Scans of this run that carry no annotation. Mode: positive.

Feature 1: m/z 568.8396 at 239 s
129.1002   6, 133.0586   6, 198.1219   7, 213.0846   19, 226.1159   40, 227.1198   5, 230.1112   100, 231.1137   12, 243.1339   4, 339.1994   20, 440.2468   4, 468.2414   28, 469.2448   8

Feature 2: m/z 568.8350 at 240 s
129.1010   7, 133.0593   7, 198.1212   8, 213.0845   20, 226.1159   43, 227.1193   5, 230.1108   100, 231.1142   12, 243.1318   6, 339.2001   20, 340.2026   4, 468.2402   29, 469.2440   8

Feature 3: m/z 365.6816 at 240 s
84.0798   7, 104.0513   7, 120.0772   14, 122.0600   8, 129.1009   14, 130.0832   15, 147.1104   36, 167.0794   100, 168.0839   10, 195.0723   6, 217.1312   39, 218.1336   6, 226.1572   11, 227.1518   4, 244.1625   99, 245.1266   8, 245.1669   11

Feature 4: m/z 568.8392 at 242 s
129.0999   7, 133.0585   7, 198.1206   7, 213.0847   16, 226.1157   43, 227.1152   5, 230.1108   100, 231.1144   9, 243.1325   6, 339.1987   19, 440.2494   5, 468.2413   30, 469.2438   8

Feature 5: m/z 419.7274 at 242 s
127.0846   14, 133.0586   14, 155.0804   100, 183.1487   74, 213.0869   36, 217.1329   75, 230.1127   90, 231.1198   8, 240.1672   19, 245.1288   40, 246.1313   9, 252.1344   42, 302.1542   9, 337.2233   43, 338.2287   9, 365.2170   14, 399.2032   24, 400.2067   7

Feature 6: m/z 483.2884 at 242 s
86.0957   7, 167.1152   9, 183.1461   30, 211.1420   37, 215.1360   100, 216.1388   13, 230.1116   9, 284.1249   10, 294.1738   22, 308.1925   19, 309.1986   7, 312.1891   19, 313.1423   7, 316.1863   7, 391.2307   12, 409.2487   11, 417.7317   6, 426.2395   7

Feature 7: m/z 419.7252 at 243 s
120.0797   11, 127.0833   13, 133.0593   16, 155.0796   100, 183.1468   66, 213.0849   32, 217.1306   79, 218.1323   14, 230.1105   84, 231.1131   8, 240.1664   24, 245.1256   36, 252.1309   28, 257.1259   8, 337.2182   39, 365.2166   21, 371.2120   9, 399.1957   21

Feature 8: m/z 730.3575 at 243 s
129.1004   8, 147.1107   11, 217.1331   23, 218.1346   5, 226.1539   15, 244.1652   100, 245.1276   6, 245.1672   13, 340.1310   18, 341.1336   4, 459.2077   4, 488.2882   13, 489.2819   4, 730.3666   89

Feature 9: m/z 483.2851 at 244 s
86.0982   9, 101.0699   9, 126.0565   8, 183.1509   36, 195.1144   13, 211.1470   29, 215.1387   100, 216.1401   13, 229.1494   8, 230.0923   9, 230.1119   8, 284.1295   11, 308.2009   19, 312.1855   8, 316.1934   9, 391.2336   20, 409.2178   10, 409.2587   19

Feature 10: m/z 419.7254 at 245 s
120.0822   13, 127.0843   10, 133.0618   13, 155.0795   94, 156.0819   10, 183.1483   65, 213.0830   40, 217.1321   86, 230.1121   100, 231.1120   10, 240.1663   28, 245.1271   43, 252.1293   39, 302.1500   13, 337.2214   53, 338.2249   14, 365.2116   15, 399.2010   25

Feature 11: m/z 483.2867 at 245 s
126.0536   12, 169.1296   8, 181.0939   9, 183.1460   33, 195.1056   7, 211.1420   34, 212.1387   7, 215.1380   100, 216.1466   13, 264.1325   7, 284.1098   9, 295.1946   7, 302.1465   7, 308.1954   26, 312.1932   13, 391.2282   11, 409.2470   13, 422.2326   7

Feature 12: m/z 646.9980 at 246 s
120.0783   35, 167.1115   25, 195.1046   35, 216.0911   23, 226.1164   41, 235.1245   33, 266.1157   66, 278.1425   27, 296.1581   26, 323.1587   24, 323.1703   28, 331.1551   50, 363.1726   48, 395.2327   25, 419.7008   25, 428.2173   100, 429.2194   23, 558.2661   23

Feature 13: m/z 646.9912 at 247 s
120.0790   21, 195.1065   32, 226.1144   29, 235.1119   23, 266.1230   40, 278.1515   37, 296.1580   27, 323.1655   31, 331.1593   42, 363.1755   45, 419.7168   28, 420.2096   24, 428.2122   100, 468.2391   21, 500.2331   23, 526.2680   22, 616.8515   24, 617.3274   31

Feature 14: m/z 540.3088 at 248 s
86.0967   8, 141.1002   10, 155.1167   21, 183.1100   16, 183.1460   16, 195.1093   10, 200.1368   78, 211.1419   12, 215.1365   100, 216.1389   12, 228.1321   9, 230.1108   9, 308.1905   17, 312.1891   9, 391.2259   8, 409.2456   14, 426.2660   7, 537.2997   12

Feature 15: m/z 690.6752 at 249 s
120.0801   26, 195.1085   24, 212.1391   21, 226.1138   32, 269.1041   39, 278.1473   38, 296.1693   22, 323.1704   24, 331.1611   48, 363.1724   24, 380.1673   27, 395.2234   33, 397.1591   27, 428.2150   100, 429.2137   40, 533.7709   21, 673.3475   20, 682.3553   25

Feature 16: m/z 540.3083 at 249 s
141.1019   11, 155.1172   18, 183.1136   16, 183.1464   17, 195.1099   13, 200.1386   71, 201.1465   10, 211.1448   15, 215.1381   100, 216.1425   12, 228.1323   10, 230.1101   8, 294.1852   7, 308.1938   17, 391.2306   9, 409.2462   15, 426.2555   8, 537.2969   11

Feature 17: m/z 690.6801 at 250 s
120.0811   44, 195.1210   32, 212.1397   21, 226.1180   49, 269.1078   31, 278.1587   30, 323.1804   23, 331.1605   64, 363.1652   21, 363.1922   26, 367.2381   21, 380.1523   30, 397.1761   21, 428.2195   100, 429.2187   28, 632.8171   25, 673.3647   32, 682.3630   25

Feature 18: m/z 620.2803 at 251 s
116.0711   13, 185.0934   18, 217.1324   100, 218.1380   16, 233.0962   26, 245.1270   65, 246.1302   12, 261.0903   27, 263.1387   18, 331.9601   12, 360.2010   30, 393.9714   18, 455.9893   16, 475.9706   11, 476.0144   18, 477.9963   35, 540.0173   75, 558.0186   30

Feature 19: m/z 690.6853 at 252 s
120.0778   21, 195.1172   26, 212.1431   15, 217.0766   21, 226.1198   34, 229.1591   24, 244.1342   18, 269.1066   35, 278.1491   15, 296.1604   20, 323.1693   18, 331.1628   48, 363.1748   17, 395.2273   20, 397.1692   23, 428.2156   100, 429.2224   21, 682.3623   21

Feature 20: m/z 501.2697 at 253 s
127.0837   25, 136.0746   100, 155.0823   38, 169.1293   51, 181.1020   39, 197.1279   27, 198.1353   15, 199.1103   15, 213.0901   17, 215.1415   99, 226.1208   30, 230.1147   47, 258.1182   22, 272.1669   27, 292.1313   40, 338.1231   13, 339.1969   18, 468.2718   17

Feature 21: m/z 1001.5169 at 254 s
169.1429   17, 197.1337   17, 215.1437   12, 292.1294   25, 310.2419   15, 421.1790   36, 422.1853   11, 581.3707   66, 582.3798   17, 617.2859   19, 618.2837   11, 710.3881   13, 730.3736   52, 731.3547   16, 731.4011   19, 787.4036   45, 788.4034   14, 1001.5173   100

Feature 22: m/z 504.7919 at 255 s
133.0594   9, 169.1376   14, 197.1303   13, 198.1290   17, 213.0857   31, 214.1604   10, 215.1449   13, 226.1187   52, 227.1191   12, 230.1157   100, 231.1185   16, 242.1467   9, 307.1698   8, 325.1826   13, 339.1976   28, 438.2772   12, 468.2568   35, 469.2542   10

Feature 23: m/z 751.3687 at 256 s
136.0747   19, 166.0870   22, 169.1331   21, 197.1288   33, 209.0927   20, 233.1247   30, 261.1239   65, 263.1387   81, 264.1447   18, 326.1704   67, 343.1933   12, 360.1941   31, 392.1783   14, 461.2400   21, 489.2317   100, 490.2352   29, 588.3073   16, 751.3705   82

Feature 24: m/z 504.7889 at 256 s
133.0564   13, 197.1287   28, 199.1163   13, 212.1034   17, 213.0866   45, 215.1371   18, 226.1199   50, 227.1121   19, 230.1114   100, 243.1306   13, 261.1233   12, 325.1906   18, 326.1895   11, 339.1975   41, 371.1926   13, 451.2157   11, 468.2482   45, 469.2464   15

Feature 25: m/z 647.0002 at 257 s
120.0801   40, 195.1170   39, 226.1167   34, 235.1187   41, 266.1243   46, 278.1517   42, 296.1638   29, 323.1722   38, 331.1646   56, 363.1844   51, 395.2279   37, 419.7154   44, 428.2155   100, 429.2167   45, 536.2542   73, 573.3182   36, 607.8373   32, 628.3062   41

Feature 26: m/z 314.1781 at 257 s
84.0729   6, 103.0559   5, 110.0292   6, 110.0742   7, 120.0797   24, 127.0870   17, 151.1176   5, 155.0768   14, 177.0108   5, 201.1295   5, 217.1317   100, 218.1426   12, 228.0874   5, 229.1376   6, 238.0858   5, 244.1417   5, 245.1232   44, 302.1480   18

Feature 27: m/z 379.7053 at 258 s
102.0497   10, 118.0834   10, 120.0805   17, 143.1201   24, 169.0943   17, 169.1290   8, 171.1089   18, 183.1116   18, 199.1069   35, 217.1294   100, 218.1335   20, 227.1022   33, 229.1141   23, 245.1249   47, 246.1273   8, 268.1637   22, 326.1646   13, 344.1763   19

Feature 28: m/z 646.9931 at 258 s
110.0708   27, 120.0788   34, 212.1380   25, 226.1177   41, 266.1263   49, 278.1460   30, 296.1623   33, 323.1674   23, 331.1570   45, 363.1734   56, 395.2281   32, 419.7135   25, 428.2103   100, 429.2149   25, 536.2462   34, 607.8184   22, 616.8279   27, 628.2915   28

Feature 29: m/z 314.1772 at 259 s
110.0726   8, 120.0558   8, 120.0803   25, 135.0802   7, 139.0326   8, 141.0706   7, 167.0590   8, 202.1422   6, 217.1334   100, 218.1325   18, 225.1269   7, 229.1378   6, 233.0932   12, 245.1266   30, 246.1238   6, 251.1440   8, 252.1265   6, 268.1061   6

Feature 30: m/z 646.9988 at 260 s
120.0785   10, 155.0817   26, 199.1081   14, 217.1319   18, 226.1140   14, 227.0995   22, 229.1145   9, 229.1537   100, 245.1228   16, 266.1231   10, 296.1594   9, 331.1542   19, 344.1793   66, 345.1833   14, 363.1753   10, 428.2135   28, 530.2949   19, 588.2942   20

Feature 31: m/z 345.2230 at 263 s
83.0620   7, 110.0728   100, 111.0817   9, 116.0717   11, 138.0669   9, 166.0626   11, 178.1366   52, 179.1335   10, 206.1290   8, 221.1057   7, 223.1553   98, 224.1588   10, 229.1480   13, 234.1279   14, 249.0985   7, 251.1531   57, 252.1656   12, 330.2091   7

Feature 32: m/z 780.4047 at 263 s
155.0825   12, 217.1309   11, 229.1530   27, 230.1169   11, 244.1141   12, 244.1375   19, 251.1188   8, 270.1426   8, 293.1226   9, 326.1989   16, 341.1764   36, 430.1777   9, 552.3049   14, 635.3201   13, 681.3196   100, 682.3216   28, 683.3168   15, 778.3803   10

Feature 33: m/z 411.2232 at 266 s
84.0458   12, 127.0840   16, 129.0642   6, 155.0836   13, 167.0820   21, 169.1324   100, 170.1363   13, 185.1618   7, 195.0754   16, 197.1279   34, 213.0876   19, 215.1377   51, 216.1365   7, 272.1643   12, 310.2124   11, 338.1362   19, 367.2346   24, 409.2093   9

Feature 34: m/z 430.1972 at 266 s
167.0828   12, 185.0925   10, 211.1433   14, 213.1664   10, 226.1586   10, 227.1040   11, 278.1487   15, 287.1582   20, 309.1285   12, 310.1559   39, 316.1404   29, 330.1366   32, 380.6653   100, 381.1632   42, 383.1896   17, 407.1952   10, 423.1996   17, 424.1986   11

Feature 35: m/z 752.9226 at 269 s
215.1393   100, 216.1418   12, 226.1180   28, 308.1977   9, 316.1873   11, 340.1628   37, 391.2333   8, 409.2415   8, 425.2516   13, 453.2486   26, 454.2389   8, 537.3022   8, 540.2736   7, 620.3307   8, 635.3633   8, 636.3532   7, 638.3533   19, 653.3763   14

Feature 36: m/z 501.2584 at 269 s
136.0699   13, 155.0835   26, 173.1232   11, 183.1502   18, 204.1321   11, 213.0869   32, 215.1331   11, 217.1291   16, 226.1164   14, 230.1117   100, 233.1231   17, 240.1691   11, 245.1227   14, 252.1284   13, 261.1194   19, 337.2146   18, 340.1534   16, 365.2258   11

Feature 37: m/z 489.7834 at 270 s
116.0680   21, 134.0706   34, 173.1278   34, 198.1259   21, 203.1042   14, 217.1263   16, 226.1189   73, 227.1239   19, 229.1532   100, 245.1146   14, 247.1518   29, 275.1478   13, 326.2048   47, 327.2084   18, 340.1639   59, 425.2447   27, 437.2148   12, 453.2467   20

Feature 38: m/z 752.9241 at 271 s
215.1393   100, 216.1424   10, 226.1183   27, 308.1942   8, 316.1897   13, 340.1615   44, 341.1663   8, 409.2398   8, 425.2550   14, 453.2472   31, 454.2503   10, 537.3108   8, 620.3439   8, 635.3531   11, 636.3513   9, 638.3469   21, 653.3689   25, 654.3727   9

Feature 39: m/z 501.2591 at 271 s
133.0588   17, 155.0805   29, 173.1256   28, 183.1481   32, 213.0903   30, 215.1387   26, 217.1354   20, 226.1202   26, 230.1140   100, 231.1122   14, 233.1296   26, 245.1287   18, 261.1234   20, 337.2281   39, 340.1602   31, 365.2154   16, 425.2405   15, 453.2471   13

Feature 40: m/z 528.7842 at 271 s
86.1023   6, 127.0873   32, 132.1040   5, 141.1010   6, 155.0817   51, 169.0941   7, 186.1222   33, 219.1322   16, 229.1524   100, 243.1242   5, 244.1227   5, 245.1123   6, 284.1246   41, 285.1338   7, 302.1436   11, 369.2008   9, 397.1980   13, 496.2755   7

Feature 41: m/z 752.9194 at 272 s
215.1358   100, 226.1168   35, 230.1093   8, 316.1844   10, 340.1578   43, 341.1610   8, 409.2316   8, 425.2419   14, 453.2431   32, 454.2401   9, 537.3006   8, 540.2725   9, 620.3268   11, 635.3514   11, 636.3435   8, 638.3439   20, 653.3531   25, 654.3546   11

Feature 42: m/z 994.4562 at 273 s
233.1279   29, 261.1208   73, 358.1358   27, 359.1191   14, 376.1859   100, 377.1908   23, 489.2698   22, 505.2051   36, 506.1912   20, 590.2890   16, 591.2815   16, 601.2592   20, 618.2852   55, 619.2778   54, 620.2810   17, 878.3922   18, 879.3975   21, 994.4563   37

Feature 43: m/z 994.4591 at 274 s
233.1330   31, 261.1262   50, 262.1313   11, 358.1390   23, 359.1208   11, 376.1898   100, 377.1882   18, 489.2739   18, 505.2035   31, 506.1971   27, 584.2446   11, 590.2948   13, 591.2793   16, 601.2744   17, 618.2833   59, 619.2769   53, 878.4048   16, 879.3871   18

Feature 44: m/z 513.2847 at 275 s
120.0813   21, 126.0549   8, 167.1160   10, 171.1480   22, 173.1266   8, 195.1121   10, 199.1406   7, 217.1322   23, 233.1608   7, 245.1154   100, 246.1151   14, 342.1796   44, 358.2088   15, 427.2718   17, 455.2623   34, 456.2662   9, 472.2851   12, 486.2721   8

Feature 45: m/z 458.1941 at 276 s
115.0812   7, 120.0713   11, 154.0395   9, 182.0784   7, 183.1581   17, 186.9150   8, 202.0553   13, 215.1351   7, 229.1535   100, 230.1543   19, 242.1152   7, 244.0759   10, 245.1308   8, 251.1039   9, 271.1248   7, 284.1322   7, 319.0017   7, 342.2206   7

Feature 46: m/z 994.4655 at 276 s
233.1299   26, 261.1225   68, 358.1333   20, 359.1270   23, 376.1854   100, 377.1859   19, 489.2617   17, 505.2015   23, 506.1944   36, 573.2671   13, 590.3011   13, 601.2535   23, 602.2567   14, 618.2844   67, 619.2755   66, 620.2744   16, 878.3962   22, 879.3903   19

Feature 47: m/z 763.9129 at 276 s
169.1352   22, 198.1295   18, 213.1561   19, 215.1367   100, 226.1116   45, 229.1544   24, 244.1282   17, 310.2051   26, 316.1928   21, 340.1573   61, 341.1722   23, 357.2079   98, 453.2460   26, 553.3285   28, 638.3604   19, 653.3722   26, 663.8685   23, 664.3663   26

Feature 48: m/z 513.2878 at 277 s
120.0796   29, 126.0537   10, 167.1170   8, 171.1485   24, 195.1109   17, 209.0908   8, 217.1320   33, 227.1029   6, 233.1637   7, 245.1178   100, 246.1223   14, 342.1801   36, 343.1822   7, 358.2102   9, 427.2697   16, 455.2665   29, 456.2668   8, 472.2895   12

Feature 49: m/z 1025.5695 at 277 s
245.1139   8, 342.1804   11, 355.1654   5, 373.1743   6, 455.2665   13, 486.2757   5, 583.3289   40, 584.3350   11, 653.4024   9, 654.4088   4, 682.3954   5, 781.4651   47, 782.4634   18, 783.4670   5, 827.4309   100, 828.4390   45, 829.4427   12, 1025.5558   78

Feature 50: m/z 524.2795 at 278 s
120.0809   20, 126.0514   10, 171.1478   72, 195.1087   15, 199.1440   19, 217.1347   33, 245.1137   100, 342.1830   39, 358.2049   12, 376.6790   22, 377.1848   11, 425.2047   70, 425.7061   27, 426.2095   11, 427.2728   15, 455.2664   30, 472.2905   14, 508.2420   19

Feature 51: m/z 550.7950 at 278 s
133.0572   6, 136.0728   24, 155.0780   23, 183.1454   30, 213.0868   25, 217.1293   19, 230.1138   100, 231.1145   11, 235.1424   22, 240.1696   6, 245.1239   14, 252.1296   14, 263.1392   9, 337.2221   39, 338.2217   7, 365.2217   24, 366.2236   6, 399.2027   6

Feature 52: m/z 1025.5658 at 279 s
245.1159   8, 342.1819   10, 355.1622   5, 373.1757   7, 455.2743   10, 583.3237   33, 584.3257   10, 653.4055   8, 654.3961   4, 682.4045   4, 781.4614   45, 782.4637   18, 783.4688   5, 827.4310   100, 828.4328   41, 829.4375   8, 1025.5637   71

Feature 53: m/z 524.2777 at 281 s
155.0767   23, 169.1383   34, 171.1457   48, 199.1384   27, 217.1208   33, 217.1410   33, 229.1541   100, 245.1044   82, 342.1807   51, 376.6820   32, 425.2121   88, 425.2639   25, 425.7169   21, 427.2746   27, 449.2682   20, 455.2522   27, 455.2911   23, 508.2479   50

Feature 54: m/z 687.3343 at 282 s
167.0814   13, 183.1462   4, 184.1054   4, 185.0911   7, 189.0852   7, 212.1015   25, 217.0822   24, 229.1536   100, 230.1574   12, 288.1165   7, 309.1452   8, 314.1485   6, 343.1996   4, 440.2451   14, 516.2108   5, 534.2173   20, 535.2282   8, 647.2944   6

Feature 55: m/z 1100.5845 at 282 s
217.1302   6, 230.1155   10, 245.1263   7, 263.1377   5, 337.2262   16, 360.1905   5, 365.2174   29, 366.2217   6, 440.2632   5, 594.3328   95, 595.3380   31, 596.3414   5, 609.3395   13, 838.4669   33, 839.4638   15, 871.4952   16, 872.4774   8, 1100.5933   100

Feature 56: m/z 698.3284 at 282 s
167.0782   9, 171.0764   6, 184.1067   7, 185.0943   7, 189.0889   9, 212.1037   17, 217.0834   36, 229.1549   100, 230.1548   16, 288.1235   10, 309.1475   7, 365.1843   5, 440.2448   14, 441.2474   5, 534.2136   10, 554.7728   8, 555.2822   5, 575.3118   5

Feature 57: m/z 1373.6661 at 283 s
212.0986   14, 229.1528   30, 440.2424   55, 441.2501   16, 534.2302   15, 553.3312   18, 647.3204   8, 821.2807   12, 821.3250   17, 821.3713   9, 906.4336   11, 916.3793   11, 916.4268   15, 917.4460   8, 934.4038   61, 935.4227   33, 936.4319   11, 1373.6521   100

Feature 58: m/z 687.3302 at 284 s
167.0820   12, 183.1440   4, 185.0879   6, 189.0860   9, 195.0769   7, 212.1000   18, 213.1073   5, 217.0783   23, 229.1535   100, 230.1579   10, 288.1165   7, 309.1406   8, 314.1467   5, 440.2473   13, 516.2094   6, 534.2180   21, 535.2163   7, 647.3052   7

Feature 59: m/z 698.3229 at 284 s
167.0834   11, 171.0684   8, 183.1480   7, 184.0985   8, 189.0813   17, 211.1439   8, 212.1004   17, 217.0814   33, 229.1521   100, 230.1463   11, 288.1238   13, 343.2018   6, 365.1810   6, 440.2341   10, 441.2551   6, 534.1998   12, 575.3077   7, 647.3176   7

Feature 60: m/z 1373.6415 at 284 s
212.1015   17, 229.1549   42, 230.1635   16, 309.1384   14, 440.2487   84, 441.2419   24, 534.2226   17, 553.3402   24, 647.3163   15, 821.3267   16, 822.3649   13, 906.4194   15, 916.4085   25, 917.4413   15, 934.4223   100, 935.4286   42, 936.4202   23, 1145.5193   20

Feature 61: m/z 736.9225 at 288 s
116.0679   10, 197.1150   9, 200.1186   8, 200.1428   6, 213.1170   100, 214.1297   10, 215.1235   6, 215.1489   8, 217.1253   7, 245.1264   14, 251.1459   6, 308.1904   8, 326.1914   11, 360.1814   16, 413.2617   6, 441.2416   6, 620.3235   8, 638.3304   16

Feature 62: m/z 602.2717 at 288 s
116.0712   15, 120.0767   5, 167.0813   12, 215.0786   4, 217.1305   100, 218.1354   16, 243.0741   8, 245.1261   39, 246.1265   8, 257.0862   5, 259.0949   4, 263.1304   13, 340.1293   28, 341.1332   11, 360.1953   19, 361.1907   5, 459.2065   6, 487.1988   4

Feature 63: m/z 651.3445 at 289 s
167.0748   9, 167.0940   7, 183.1530   8, 184.1049   19, 195.0632   7, 211.1488   7, 212.1036   59, 213.0933   11, 229.1540   100, 230.1044   6, 230.1554   14, 292.1227   8, 309.1396   20, 326.1834   10, 343.1839   7, 423.1930   8, 440.2452   23, 441.2407   8

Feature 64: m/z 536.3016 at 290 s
183.1161   7, 183.1403   5, 195.1177   4, 229.1551   100, 230.1560   9, 244.1264   4, 326.2071   72, 327.2109   16

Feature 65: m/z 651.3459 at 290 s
86.0974   9, 167.0876   12, 184.1142   22, 195.0671   21, 212.0981   25, 217.1149   8, 229.1578   100, 230.1516   22, 244.1393   15, 245.1553   8, 264.1326   13, 309.1342   17, 312.1825   7, 325.1737   8, 326.1883   11, 327.2197   8, 440.2489   21, 586.3138   7

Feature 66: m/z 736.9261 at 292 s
116.0673   12, 211.1364   11, 212.1018   13, 213.1208   100, 214.1185   9, 217.1081   9, 229.1468   12, 245.1308   10, 263.1403   9, 288.1343   10, 314.1834   10, 326.2053   11, 360.1769   9, 496.2929   9, 534.2316   11, 545.2393   8, 620.3518   11, 638.3412   11

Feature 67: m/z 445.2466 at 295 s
120.0754   5, 127.0823   10, 136.0695   100, 137.0773   9, 155.0781   32, 217.1251   52, 218.1329   14, 229.1473   73, 230.1505   9, 233.1257   8, 235.1433   33, 245.1249   33, 246.1166   7, 252.1247   6, 286.1726   16, 302.1368   7, 383.2355   20, 399.2003   13

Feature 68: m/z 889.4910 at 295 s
217.1325   12, 229.1543   22, 245.1256   9, 263.1366   7, 286.1742   10, 360.1897   8, 383.2251   100, 384.2292   20, 399.1940   6, 530.2913   5, 627.3445   38, 628.3505   14

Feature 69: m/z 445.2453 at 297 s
119.0475   6, 127.0867   20, 136.0743   100, 137.0769   9, 155.0792   30, 183.1499   7, 217.1332   52, 218.1353   8, 229.1547   73, 230.1603   8, 235.1463   23, 240.1713   6, 245.1296   29, 263.1386   7, 286.1753   12, 302.1425   6, 383.2298   17, 399.2101   12

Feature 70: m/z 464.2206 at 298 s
102.0469   9, 120.0824   22, 136.0684   12, 136.0851   10, 183.1461   10, 261.1469   9, 310.1559   10, 326.0984   11, 331.1255   13, 332.1248   9, 358.1483   22, 358.6641   11, 368.0948   10, 407.6714   100, 408.1736   48, 408.6532   11, 418.1946   9, 455.1555   15

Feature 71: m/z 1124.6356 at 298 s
342.1801   8, 344.1811   9, 454.2272   5, 455.2655   11, 472.2424   11, 583.3248   39, 584.3262   12, 653.4028   9, 682.3913   5, 781.4646   54, 782.4673   25, 783.4693   5, 926.5028   100, 927.5067   50, 928.5101   14, 1124.6401   90

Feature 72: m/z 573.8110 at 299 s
120.0789   19, 171.1479   78, 195.1107   19, 199.1069   45, 199.1427   26, 217.1313   34, 227.1006   52, 229.1155   22, 245.1263   35, 342.1782   44, 344.1810   51, 426.2173   51, 426.7172   18, 427.2685   21, 455.2631   54, 472.2887   30, 474.7448   100, 475.2448   60

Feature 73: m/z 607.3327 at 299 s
133.0605   13, 136.0794   9, 155.0802   24, 183.1512   15, 185.1660   11, 213.0845   24, 213.1578   13, 217.1247   12, 230.1100   100, 231.1161   18, 245.1222   15, 252.1377   16, 261.1282   9, 337.2235   34, 365.2106   26, 399.2093   16, 594.3054   10, 594.3508   9

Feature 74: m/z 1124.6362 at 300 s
342.1839   8, 344.1794   11, 454.2320   4, 455.2663   11, 472.2378   9, 583.3285   35, 584.3278   10, 585.3297   4, 653.3944   10, 682.3845   6, 781.4461   47, 782.4597   21, 783.4632   5, 827.4189   5, 926.4848   100, 927.4896   48, 928.4967   16

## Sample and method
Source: Staphylococcus aureus
Instrument: impact
Study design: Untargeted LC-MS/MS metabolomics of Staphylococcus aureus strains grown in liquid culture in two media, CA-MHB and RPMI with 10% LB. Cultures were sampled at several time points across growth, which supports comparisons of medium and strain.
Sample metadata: time: 1.50 h; strain: D712; method: positive polarity, MS2; medium: RPMI + 10% LB
Title: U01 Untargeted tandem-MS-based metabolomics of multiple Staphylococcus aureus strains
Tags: staphylococcus aureus, Tandem-MS, MS/MS, Untargeted
